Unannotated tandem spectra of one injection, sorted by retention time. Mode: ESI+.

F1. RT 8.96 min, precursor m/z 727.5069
262.2549	15
685.4290	17
686.4313	7
698.4906	8
723.6019	10
725.1737	10
725.5023	12
725.8229	8
725.9996	8
727.5062	100

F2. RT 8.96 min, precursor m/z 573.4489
117.0337	26
135.1213	21
137.0956	24
261.1439	100
262.1495	20
275.1617	23
411.3598	36
569.4722	21
570.7368	35
573.4431	60

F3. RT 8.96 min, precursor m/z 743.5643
129.9942	9
158.9664	6
226.9510	6
265.9635	7
485.2928	20
486.2821	10
706.5206	4
739.5277	5
741.5373	12
743.5616	100

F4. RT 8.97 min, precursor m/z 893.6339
229.8253	11
453.3255	11
782.8749	9
863.1282	9
872.7170	10
889.6599	31
890.1494	10
890.6562	25
891.6553	14
893.6317	100

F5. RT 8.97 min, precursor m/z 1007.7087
226.9527	47
265.9650	19
401.9333	13
430.9155	16
537.9267	15
897.6729	17
1003.7234	13
1004.7057	13
1005.7504	16
1007.7012	100

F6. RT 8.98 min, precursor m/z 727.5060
262.2499	4
685.4381	5
723.5731	4
724.8472	8
725.0013	5
725.1616	7
725.4981	13
725.8288	6
725.9808	5
727.5067	100

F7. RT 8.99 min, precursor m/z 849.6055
129.9899	22
226.9532	22
265.9653	42
362.9307	22
845.6278	37
846.6279	47
847.6293	22
847.6542	39
847.6649	62
849.6029	100

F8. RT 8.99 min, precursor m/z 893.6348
226.9490	22
265.9586	36
362.9225	19
859.5938	15
889.6517	32
890.1466	13
890.6586	32
891.5967	16
891.6843	31
893.6312	100

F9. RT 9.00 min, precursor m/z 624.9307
158.9720	28
243.1659	26
605.6667	32
617.9338	32
621.4930	46
622.2415	29
622.4587	31
622.4915	31
622.9769	28
624.9308	100

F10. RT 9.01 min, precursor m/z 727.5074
226.9510	3
265.9586	2
401.2346	2
724.8325	2
725.1761	3
725.5037	3
725.5474	3
725.8530	3
725.9860	2
727.5073	100

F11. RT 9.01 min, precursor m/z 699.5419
158.9646	7
159.1170	5
226.9499	24
227.1259	5
311.3181	5
387.2299	6
668.4594	6
696.4869	7
696.5513	6
699.5369	100

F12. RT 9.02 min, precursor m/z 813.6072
158.9626	14
197.9790	9
226.9517	19
530.3244	10
531.3328	9
734.3428	10
810.5285	16
810.5955	27
811.6151	15
813.5995	100

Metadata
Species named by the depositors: Homo sapiens
Mass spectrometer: maXis
Preparation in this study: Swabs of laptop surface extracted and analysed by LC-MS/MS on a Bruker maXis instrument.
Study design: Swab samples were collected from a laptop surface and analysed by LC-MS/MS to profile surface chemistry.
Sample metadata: setting: laptop surface; material: laptop surface swab
Project: laptop v3
